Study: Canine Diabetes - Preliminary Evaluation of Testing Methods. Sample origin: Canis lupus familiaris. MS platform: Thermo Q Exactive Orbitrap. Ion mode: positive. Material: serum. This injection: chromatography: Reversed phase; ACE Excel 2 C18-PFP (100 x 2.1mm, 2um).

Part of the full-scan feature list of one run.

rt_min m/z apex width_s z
7.69 185.1281 3.1e5 3 -
7.69 204.1226 1.6e5 3 -
7.69 83.5168 1.5e5 3 -
7.69 144.1016 1.1e5 3 -
7.71 388.2531 7.7e5 3 -
7.71 90.5066 1.3e5 6 -
7.71 139.1115 1.0e5 3 -
7.71 91.5045 7.9e4 82 -
7.72 243.1822 4.8e5 5 2
7.74 174.1121 6.5e5 3 -
7.74 82.0221 4.6e5 8 -
7.74 111.1166 2.1e5 3 -
7.74 251.1019 2.1e5 3 -
7.74 83.5169 1.7e5 4 -
7.74 125.0595 1.2e5 25 -
7.74 281.1352 7.3e4 6 -
7.76 295.1282 8.5e5 3 -
7.76 223.0934 1.3e5 5 -
7.76 129.0909 1.0e5 46 -
7.77 226.1043 2.1e5 3 -
7.77 130.5088 1.6e5 142 -
7.77 267.1797 9.2e4 4 -
7.77 145.0856 8.5e4 3 -
7.77 204.1227 8.4e4 3 -
7.78 115.0753 3.3e5 5 -
7.78 98.9842 2.5e5 142 -
7.78 172.9561 1.2e5 140 -
7.78 73.5316 1.0e5 28 -
7.78 253.1406 9.5e4 3 -
7.78 88.5090 7.6e4 15 -
7.80 90.5066 1.5e5 9 -
7.81 158.0961 6.6e5 4 1
7.81 221.1693 2.7e5 9 2
7.81 228.0625 1.7e5 3 -
7.81 188.0925 1.7e5 3 -
7.81 287.1602 1.4e5 3 2
7.81 146.0597 9.1e4 3 -
7.81 279.6853 8.8e4 4 -
7.82 132.1016 1.7e5 5 -
7.82 114.0733 1.1e5 99 -
